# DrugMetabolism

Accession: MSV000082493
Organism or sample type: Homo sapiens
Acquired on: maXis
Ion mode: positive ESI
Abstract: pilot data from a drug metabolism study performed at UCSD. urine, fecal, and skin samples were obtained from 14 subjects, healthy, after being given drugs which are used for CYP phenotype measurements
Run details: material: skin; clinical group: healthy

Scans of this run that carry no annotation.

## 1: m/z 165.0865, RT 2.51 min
mz,intensity
105.0260,8
106.0592,6
131.9673,5
141.9771,5
142.0501,8
142.9985,6
165.0856,100

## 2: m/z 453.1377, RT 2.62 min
mz,intensity
77.0092,2
123.0455,2
127.0351,2
127.1098,2
145.0442,3
145.0833,2
147.0445,4
151.0369,4
163.0596,4
187.0668,3
239.0686,2
267.1555,2
271.0374,2
281.1416,3
309.0977,2
329.0866,5
391.1377,5
393.1155,3
413.0394,2
435.1530,2
451.2527,75
453.1370,100

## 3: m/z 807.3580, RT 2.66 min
mz,intensity
133.0620,5
177.0920,4
211.0754,7
225.0897,5
237.0925,7
249.0884,3
253.0826,3
277.1219,16
278.1254,3
279.1383,56
280.1420,11
281.1522,3
295.1342,19
297.1482,100
298.1512,25
313.1434,29
314.1486,5
315.1581,40
316.1651,8
317.1699,4
331.1547,15
332.1585,6

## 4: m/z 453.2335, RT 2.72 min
mz,intensity
85.0223,9
103.0333,15
109.0251,8
111.1122,8
127.0356,52
127.1068,13
129.1236,18
145.0456,100
146.0495,10
153.0550,7
163.0600,89
164.0614,8
185.0793,53
187.0594,8
205.0709,13
253.0672,6
267.1562,14
268.0852,12
271.0792,17
289.0911,28
297.1702,7
307.1049,50

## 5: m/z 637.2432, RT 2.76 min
mz,intensity
199.0723,8
211.0744,28
213.0896,42
214.0927,9
241.0849,8
261.0918,9
263.1054,11
273.0959,8
275.1075,7
291.1002,28
292.1050,7
293.1184,11
309.1121,100
310.1162,14
311.1284,28
581.1958,20
582.1927,10
599.2044,35
600.2057,16
601.2212,13
617.2155,13
619.2334,7

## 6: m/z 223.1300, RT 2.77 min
mz,intensity
121.0475,2
143.0193,2
149.0242,3
159.0359,2
160.9577,2
167.0337,2
172.0311,2
173.0350,2
178.0462,12
179.0479,2
181.0518,2
183.0369,6
184.0403,2
192.0424,27
193.0508,7
201.0499,10
202.0493,3
207.1364,3
210.0515,7
210.0834,2
211.0585,6
223.1304,100

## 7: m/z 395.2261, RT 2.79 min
mz,intensity
86.0931,14
89.0543,31
133.0815,24
144.0729,60
166.0874,21
167.0690,19
177.1109,25
188.1028,54
205.1229,13
209.0756,12
209.1146,18
211.0687,14
211.0949,100
229.0942,13
232.1228,12
263.0847,14
283.1708,22
284.9524,12
341.0941,13
381.0843,22
393.1548,24
393.1869,52

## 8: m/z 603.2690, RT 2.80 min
mz,intensity
89.0556,3
103.0727,3
133.0829,5
147.0963,5
177.1125,3
227.0571,6
245.0697,11
263.0789,15
281.0890,2
291.1190,5
337.1055,5
349.1692,2
365.1351,5
415.1640,100
416.1677,25
417.1706,2
433.1775,4

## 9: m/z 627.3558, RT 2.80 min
mz,intensity
181.0494,1
208.1086,1
211.0705,2
251.1104,1
263.1631,1
275.0897,1
277.1308,1
311.1410,1
318.1350,1
333.2129,1
337.1033,2
365.1387,2
399.1938,1
431.1626,1
437.1471,2
439.1381,1
445.1849,1
542.0108,1
624.0375,16
624.2857,1
625.2355,1
627.3568,100

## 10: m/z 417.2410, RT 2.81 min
mz,intensity
89.0560,96
102.0625,16
133.0834,100
144.0746,68
155.0991,13
166.0880,67
167.0709,22
177.1103,36
188.1032,97
199.1314,16
210.1140,45
221.1382,14
232.1295,47
254.1467,28
263.0845,13
305.1625,12
309.1925,14
315.0948,16
401.1677,27
414.7098,14
415.0986,18
415.1749,42

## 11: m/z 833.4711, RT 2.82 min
mz,intensity
151.0370,3
181.0483,6
308.0713,2
335.1911,2
342.1257,3
347.1093,4
348.1103,9
349.1177,4
365.9781,2
504.1893,3
504.6954,2
510.1562,6
510.6601,5
511.1738,5
511.6780,7
512.1750,9
512.6749,3
513.1830,3
692.5105,3
739.2167,2
781.4652,3
833.4712,100

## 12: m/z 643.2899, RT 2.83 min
mz,intensity
211.0742,69
212.0777,11
225.0900,8
237.0906,4
251.1068,6
253.0857,21
254.0888,4
261.1267,3
269.1168,7
275.1062,7
279.1375,21
280.1418,5
293.1169,19
294.1206,4
297.1479,22
298.1523,5
309.1117,3
311.1279,100
312.1305,22
313.1347,3
329.1382,41
330.1420,9

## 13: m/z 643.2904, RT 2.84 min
mz,intensity
211.0743,58
212.0777,8
225.0906,5
251.1065,5
253.0854,16
254.0882,3
267.1011,2
269.1164,6
275.1067,3
279.1375,14
280.1415,3
293.1166,17
294.1200,4
297.1483,17
298.1512,4
311.1278,100
312.1315,23
313.1330,3
329.1383,55
330.1420,12

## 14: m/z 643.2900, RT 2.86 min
mz,intensity
211.0744,54
212.0775,8
225.0905,5
237.0909,2
251.1056,5
253.0856,15
254.0885,3
269.1175,5
275.1074,3
277.1225,3
279.1382,12
280.1417,3
293.1173,17
294.1222,4
297.1486,17
298.1516,4
311.1279,100
312.1309,21
313.1399,4
329.1382,57
330.1416,13
331.1444,2

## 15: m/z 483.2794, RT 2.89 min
mz,intensity
89.0548,92
102.0652,13
107.0464,21
133.0827,100
137.0598,12
144.0726,40
166.0874,72
175.0931,19
177.1077,56
188.1039,37
199.1220,16
210.1120,43
221.1415,12
232.1276,27
254.1432,28
265.1596,15
283.1664,14
297.1667,12
437.2425,11
463.2593,20
481.2094,27
481.2600,22

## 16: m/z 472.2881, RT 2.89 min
mz,intensity
89.0550,60
90.0568,10
102.0651,23
124.0817,8
133.0829,100
146.0899,11
155.0958,56
177.1096,53
199.1266,25
221.1390,26
223.0798,9
237.0921,9
243.1442,7
254.1401,9
261.1073,16
265.1571,14
279.1395,26
297.1498,28
338.1376,8
427.1795,9
469.2803,8
470.2556,10

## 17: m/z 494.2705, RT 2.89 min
mz,intensity
89.0552,3
133.0814,4
144.0762,5
151.0369,32
152.0421,2
153.0499,2
177.1067,3
185.0792,11
188.1024,3
210.1162,3
221.1372,2
254.1444,2
283.1455,2
295.0817,4
297.1528,6
298.1522,3
313.0910,4
415.1644,3
491.2573,8
491.7639,3
492.2692,4
494.2698,100

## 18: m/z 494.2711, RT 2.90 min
mz,intensity
89.0544,47
90.0590,7
102.0629,8
124.0778,16
133.0832,47
151.0351,17
155.0962,16
177.1089,43
199.1263,11
221.1371,8
233.0792,8
279.1453,6
281.1394,7
283.1505,19
297.1432,6
334.1324,62
335.1277,6
353.1018,6
483.2841,5
483.7858,8
491.2597,10
494.2697,100

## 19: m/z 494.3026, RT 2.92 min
mz,intensity
89.0560,71
124.0770,21
133.0815,100
151.0368,19
177.1088,23
185.0769,17
199.1251,20
230.0766,24
233.0730,34
267.0473,15
283.0800,20
285.0669,21
301.0966,83
302.0970,17
303.0298,30
305.0259,22
319.1029,28
329.1351,18
337.1424,15
390.1670,16
410.1588,14
459.1406,25

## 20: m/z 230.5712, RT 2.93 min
mz,intensity
100.9835,2
105.0295,100
106.0339,5
145.0150,11
149.0563,28
150.0611,11
151.0670,2
160.9887,13
163.0242,12
167.1100,2
178.9998,35
180.0040,2
181.0356,14
182.0405,2
197.0110,42
207.0520,16
208.0587,9
212.1008,5
215.0215,64
216.0276,3
225.0638,21
229.0437,2

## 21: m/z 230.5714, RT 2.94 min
mz,intensity
105.0293,100
106.0332,8
139.0363,3
145.0135,6
149.0585,22
150.0616,24
160.9882,12
163.0284,12
165.9926,4
178.9993,28
181.0035,4
181.0357,11
184.0005,4
184.1721,4
197.0117,56
207.0552,10
209.0608,7
215.0224,48
216.0249,4
217.0188,4
218.0338,3
225.0666,15

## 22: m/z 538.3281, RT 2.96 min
mz,intensity
87.0351,15
89.0548,33
124.0766,21
133.0817,100
146.0914,28
155.0963,49
175.0926,16
177.1107,85
199.1248,24
219.1206,20
221.1390,36
243.1527,15
288.0868,22
303.0856,16
307.1468,21
369.0915,16
383.1865,15
421.5121,15
432.1765,21
499.2028,21
536.2782,19
536.3201,17

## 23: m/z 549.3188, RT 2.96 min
mz,intensity
89.0540,3
133.0828,4
144.0753,3
166.0886,3
177.1071,2
188.1026,3
210.1170,3
232.1277,2
233.0782,11
234.0800,2
337.1050,100
337.1785,2
338.1074,15
339.1104,3
546.2966,2

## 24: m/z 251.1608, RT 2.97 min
mz,intensity
127.1103,4
141.0871,4
149.0528,3
155.0737,5
171.0658,4
177.1878,4
182.0877,4
183.0408,5
189.1236,4
209.1225,4
211.0794,5
218.0744,4
223.0810,5
230.0734,4
232.0865,10
233.0769,4
233.1600,4
234.9716,4
237.0555,4
240.0417,4
249.0733,4
251.1612,100

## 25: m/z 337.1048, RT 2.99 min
mz,intensity
106.0245,1
123.0433,1
135.0431,1
153.0513,1
178.0727,1
181.0553,1
194.0395,1
196.0778,2
221.0816,1
221.1380,1
231.1061,1
247.3130,1
248.1010,1
258.1212,1
267.0885,1
291.0671,1
292.0464,1
306.0889,1
334.1440,1
335.0966,1
335.1820,22
337.1042,100

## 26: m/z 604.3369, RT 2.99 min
mz,intensity
89.0519,3
107.0478,2
133.0852,5
144.0760,2
166.0905,4
188.0996,2
210.1123,3
221.1335,2
276.1523,3
293.1490,2
337.1025,4
359.1841,2
365.1337,5
532.2876,2
579.1855,2
593.3475,3
593.8524,3
601.3433,3
601.8607,10
602.3185,3
602.3588,7
604.3361,100

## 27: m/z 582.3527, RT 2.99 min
mz,intensity
87.0374,18
89.0554,80
124.0752,22
133.0840,80
134.0856,16
159.0980,16
166.0878,21
177.1120,88
199.1233,67
210.1162,18
216.1375,17
221.1381,100
243.1476,22
265.1390,29
283.0270,18
337.1036,46
351.1790,24
421.1599,20
579.2982,23
579.3571,19
579.8615,17
580.3452,27

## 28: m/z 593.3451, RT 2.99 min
mz,intensity
89.0539,18
133.0824,62
144.0751,23
166.0862,63
177.1098,19
188.1017,28
210.1117,26
221.1360,16
232.1275,63
247.1066,17
254.1460,21
274.1733,19
281.1627,31
295.1523,15
337.1059,100
351.1845,19
362.7523,17
366.1392,16
590.3168,30
590.8124,14
591.2063,16
593.3492,23

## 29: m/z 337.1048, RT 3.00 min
mz,intensity
99.0394,1
105.0254,1
123.0331,1
125.0577,1
133.0689,1
139.0733,1
173.1357,1
178.0609,2
181.0605,2
181.0907,2
182.0509,1
243.1054,1
251.0645,1
272.8795,1
291.0223,1
301.0474,1
303.1572,1
304.0941,1
304.1663,1
335.1149,1
335.1820,23
337.1046,100

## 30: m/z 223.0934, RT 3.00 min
mz,intensity
105.0311,6
133.0626,4
145.0613,5
150.0937,5
164.0630,5
165.1483,5
167.0974,9
168.0434,5
176.1081,11
179.0480,6
188.1212,9
192.0432,7
193.9905,7
195.0615,8
197.1366,6
199.0898,6
201.0905,12
205.1568,7
206.1597,7
207.1401,12
223.0928,100

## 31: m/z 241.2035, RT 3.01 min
mz,intensity
81.0653,2
82.0691,1
84.0770,1
95.0821,1
123.1135,15
124.1173,2
139.1091,1
140.1404,3
241.2035,100

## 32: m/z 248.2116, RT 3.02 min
mz,intensity
81.0642,3
122.9788,1
123.1146,9
124.1127,1
131.9966,1
140.1451,3
161.0483,1
166.0701,1
176.0866,1
179.1113,1
189.0183,1
190.0769,2
199.0778,1
203.1239,1
207.0599,1
211.1111,1
212.1528,1
226.0544,1
231.0049,1
237.0939,1
245.0520,1
248.2114,100

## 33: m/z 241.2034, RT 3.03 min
mz,intensity
81.0648,2
84.0765,1
123.1133,11
124.1174,3
140.1407,3
203.1294,1
223.1333,1
241.2033,100

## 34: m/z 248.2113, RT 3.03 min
mz,intensity
81.0652,3
83.0794,1
98.0948,1
107.0469,2
123.1139,10
124.1185,1
129.0475,7
131.0790,1
147.1100,1
154.1606,3
163.1428,1
173.0904,2
184.0401,1
197.0126,1
202.1407,1
205.0151,1
211.1153,1
215.9993,2
216.0482,2
230.1272,1
230.1615,2
248.2110,100

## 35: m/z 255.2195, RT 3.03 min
mz,intensity
81.0666,4
105.0633,2
121.0241,2
123.1144,9
124.1035,2
124.1235,2
126.1185,2
149.0587,12
150.0547,3
151.0714,2
173.0807,2
184.0930,2
186.1190,3
202.0528,2
203.0804,2
207.0942,2
212.0879,2
220.1320,2
226.1234,2
235.1081,2
251.1104,3
255.2193,100

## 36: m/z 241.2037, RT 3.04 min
mz,intensity
81.0648,3
83.0486,1
84.0737,2
109.0995,1
123.1130,11
124.1151,2
140.1400,2
155.1054,1
161.0957,1
163.1068,1
164.0783,1
180.0829,1
206.1189,1
208.0677,1
208.0953,1
221.0663,1
223.1305,1
225.1186,1
241.2034,100

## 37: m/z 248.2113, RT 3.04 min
mz,intensity
81.0647,16
84.0766,2
95.0726,2
97.0972,2
105.0300,2
121.0973,2
123.1143,12
124.1204,3
129.0492,10
129.0809,3
154.1487,2
176.0576,2
187.0185,2
190.0562,2
193.1221,2
196.0452,2
201.1171,1
221.0968,2
228.1077,3
231.1442,2
233.1555,2
248.2101,100

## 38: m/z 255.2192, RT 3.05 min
mz,intensity
81.0644,6
82.0712,3
86.0562,2
97.0590,2
105.0307,2
121.0990,2
123.1155,4
133.0969,2
143.0288,3
149.0540,2
152.0282,3
154.1586,2
167.1117,2
169.0854,2
170.9860,2
175.1334,2
184.0440,3
202.0988,3
231.0473,2
232.0454,3
234.9014,3
255.2192,100

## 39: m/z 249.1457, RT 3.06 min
mz,intensity
84.0674,1
105.0655,1
109.0268,1
109.0927,1
123.1151,3
129.0505,2
140.1430,4
157.0159,2
157.0505,1
167.1033,1
172.0365,1
172.0897,2
178.9991,2
186.0499,1
191.1089,2
200.1049,1
207.0611,1
218.0865,1
219.0186,1
230.1883,1
232.1310,2
249.1454,100

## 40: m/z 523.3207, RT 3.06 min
mz,intensity
89.0427,22
103.0706,34
133.0833,100
142.0970,27
155.0966,33
169.1037,22
177.1131,79
221.1366,22
248.1416,28
279.1500,27
283.1739,21
311.1278,21
313.1315,29
337.0958,36
402.6913,22
451.1901,23
455.1235,29
504.3466,27
505.1534,21
512.7867,36
520.8061,28
521.2772,52

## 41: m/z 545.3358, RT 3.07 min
mz,intensity
89.0556,5
103.0711,13
124.0786,8
133.0815,24
147.0981,9
149.0599,6
155.0938,10
177.1091,15
206.1253,4
233.0810,13
243.1478,3
305.1292,6
322.1049,3
333.1260,3
333.1684,3
335.1951,4
337.1050,100
338.1093,11
365.1153,3
503.9750,3
542.2920,4
543.2775,5

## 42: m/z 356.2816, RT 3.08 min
mz,intensity
123.0397,4
141.0853,7
154.1495,5
165.0402,4
185.0954,6
225.0636,9
233.0643,6
250.0807,4
257.0481,4
268.0960,4
271.0872,4
280.1480,4
281.0949,4
297.1771,5
299.1346,4
303.0565,4
307.0772,4
312.0966,5
316.1066,6
337.2052,7
339.0951,4
356.2818,100

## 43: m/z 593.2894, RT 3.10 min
mz,intensity
102.0598,11
177.1069,20
187.1074,12
249.1475,13
279.1558,9
281.1519,19
283.1312,20
284.1359,13
295.1322,93
296.1356,15
297.1404,10
309.1505,11
313.1443,100
314.1450,22
333.1270,11
337.1031,11
365.1301,35
493.1952,15
575.2726,10
589.8459,18
590.3364,24
591.3102,10

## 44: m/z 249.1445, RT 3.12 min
mz,intensity
106.0280,3
119.0810,6
123.0990,2
126.0971,3
135.0723,3
135.1086,2
151.0239,4
154.1578,2
161.0606,3
164.1015,3
170.0579,2
187.1426,4
200.0912,4
222.0181,4
223.0216,3
232.0695,3
234.0950,4
247.1303,3
249.1457,100

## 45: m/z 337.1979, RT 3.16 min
mz,intensity
127.0757,3
143.1027,2
149.0571,2
153.0758,2
183.1011,2
190.0672,3
191.0409,4
195.1053,3
203.0671,2
210.9617,2
247.0434,2
263.2400,2
267.0760,2
274.0816,2
281.2459,2
296.0895,2
320.1161,3
330.1088,2
335.0952,2
335.1355,4
335.1778,11
337.1989,100

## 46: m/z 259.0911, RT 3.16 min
mz,intensity
133.0858,36
141.0902,60
151.0684,44
153.0947,56
163.1453,42
166.9480,67
178.0614,100
182.0769,51
183.1043,53
189.1049,56
210.0497,67
215.0946,60
235.0092,49
251.0777,76
259.0883,100

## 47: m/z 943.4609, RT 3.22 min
mz,intensity
81.0287,3
211.0740,3
223.0731,3
237.0931,5
251.1040,7
252.1097,3
279.1374,66
280.1425,13
297.1483,100
298.1529,13
299.1534,5
315.1595,49
316.1625,11
555.2574,7
573.2628,8
574.2630,3
591.2734,4
592.2770,3
609.2791,3
629.3087,14
630.3137,8
631.3237,3

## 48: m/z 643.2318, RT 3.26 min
mz,intensity
107.0452,6
211.0809,5
277.1201,4
295.1283,5
330.1006,30
331.1265,5
332.0971,17
333.1104,100
334.1096,30
335.1253,10
335.1849,14
337.0991,11
347.1386,7
365.1344,7
463.2573,5
485.1631,23
485.6611,19
486.1680,9
587.2382,5
604.2375,7
622.2506,5
623.2561,8

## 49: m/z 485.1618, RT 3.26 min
mz,intensity
99.0446,8
129.0845,9
149.0609,9
222.1159,8
233.0687,13
258.0899,8
263.0912,8
303.0826,15
309.0853,9
330.0994,100
331.0834,9
332.0975,34
350.0849,8
392.1093,13
411.1681,9
461.1649,9
469.2402,8
482.2780,9
482.3192,9
483.2200,17
483.3086,9
485.1598,9

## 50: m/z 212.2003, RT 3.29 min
mz,intensity
95.0799,6
99.0391,19
105.0302,17
105.0675,4
108.0821,4
115.0728,3
125.0916,6
133.0985,7
135.1143,45
137.0965,4
138.0975,3
141.0882,10
147.1211,3
149.0570,63
150.0636,11
151.0650,3
155.1434,3
175.1474,21
176.1491,5
193.1590,19
210.0932,3
212.2005,100

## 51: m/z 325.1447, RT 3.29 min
mz,intensity
107.0410,11
133.0621,11
139.0499,8
147.0782,10
163.0406,8
163.0765,9
177.0542,20
178.0546,12
191.0703,21
193.1148,7
213.0960,8
219.1028,13
241.1081,9
245.0765,9
251.2016,9
262.1824,8
281.0815,9
282.1198,7
293.0849,9
307.1770,7
323.2180,13
325.1413,100

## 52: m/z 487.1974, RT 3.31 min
mz,intensity
133.0603,4
149.1019,2
165.0535,3
177.0532,6
191.0663,6
231.0876,2
233.0767,2
249.1137,2
249.1455,10
251.1618,13
261.1101,78
261.1551,3
262.1132,12
263.1630,2
271.0909,3
309.1088,3
325.1422,100
326.1473,26
327.1468,3
429.2056,2
485.1646,3
485.2376,5

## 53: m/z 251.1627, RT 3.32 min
mz,intensity
85.0585,5
105.0284,4
123.0780,5
127.1030,4
135.0394,3
137.1240,4
144.9685,4
169.0344,6
185.0065,6
201.0576,10
207.1521,6
208.1294,5
209.0690,4
213.0173,5
221.0703,5
232.7582,7
233.0885,6
234.1503,5
242.0655,4
244.1198,7
246.1413,7
251.1633,100

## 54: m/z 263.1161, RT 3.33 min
mz,intensity
137.1070,5
139.0326,5
146.9954,6
153.0923,6
157.0990,5
167.0722,8
180.0717,5
187.0234,5
196.9615,6
204.1107,5
206.0569,6
223.1231,7
224.1049,4
228.1609,4
241.0860,5
244.1761,7
245.1586,12
246.1287,5
253.1645,7
255.1050,4
261.1092,100
263.1154,31

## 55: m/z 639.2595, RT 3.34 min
mz,intensity
261.0914,13
485.1749,25
486.1829,14
503.1913,34
504.1913,19
505.1937,15
521.1949,35
543.2198,17
559.2076,15
567.2163,33
585.2255,100
586.2267,51
587.2390,27
601.2290,14
603.2423,73
604.2408,32
605.2527,24
621.2536,33
622.2559,15
623.2614,24
637.3542,21
639.2650,21

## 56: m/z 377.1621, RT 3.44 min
mz,intensity
197.0812,11
206.0895,4
258.1008,100
259.1020,4
260.1010,2
295.0859,3

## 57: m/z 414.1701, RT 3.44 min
mz,intensity
95.0458,15
117.0673,24
131.0826,12
153.0922,10
167.0782,8
171.0970,9
173.0712,7
175.1072,18
189.1183,11
190.1160,10
200.1541,8
227.1278,15
254.0815,10
258.1022,100
259.1055,7
260.1001,16
289.1205,8
295.0802,11
296.0993,46
297.1056,11
374.2985,7
397.2210,11

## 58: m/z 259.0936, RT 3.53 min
mz,intensity
231.1115,1
259.0938,100

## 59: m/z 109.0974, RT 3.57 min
mz,intensity
79.0426,5
81.0653,10
87.0669,4
96.0015,3
109.0969,100

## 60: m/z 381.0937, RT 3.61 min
mz,intensity
109.0995,4
149.0544,5
169.1012,5
195.0455,4
199.1405,4
200.0529,6
219.1815,5
225.1105,5
233.0764,44
234.0764,9
238.0498,5
267.1232,6
275.1635,4
323.2252,4
325.2400,6
333.1804,7
337.1127,6
339.1048,5
379.1780,12
379.2152,12
379.2403,11
381.0944,100

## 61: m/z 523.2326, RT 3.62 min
mz,intensity
165.0534,15
181.0472,69
187.1109,8
193.0500,19
197.0807,11
208.0690,16
223.0738,33
225.0748,100
226.0822,42
237.0908,10
279.1338,38
280.1402,10
281.1498,22
321.1679,8
323.1615,15
463.1924,22
464.1938,10
487.2173,8
505.2163,12
521.2693,11
521.3113,20
523.2262,72

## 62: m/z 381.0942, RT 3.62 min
mz,intensity
123.1115,9
147.0774,10
149.1006,8
175.1182,9
186.0422,8
201.0685,8
208.1067,11
215.1832,9
233.0759,43
236.1366,8
289.1478,8
296.0740,8
303.1593,8
314.1912,10
321.2166,9
323.1106,9
330.1125,13
343.1580,8
355.1252,9
379.1338,11
379.2127,18
381.0950,100

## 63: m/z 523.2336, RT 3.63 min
mz,intensity
153.0489,12
165.0515,9
181.0483,59
182.0508,9
193.0503,12
207.0693,9
208.0712,12
209.0799,8
223.0746,25
225.0753,100
226.0832,24
279.1361,54
281.1528,25
323.1614,23
463.1894,12
505.2250,30
506.2340,9
520.3273,8
521.2852,20
521.3145,21
521.3439,19
523.2307,71
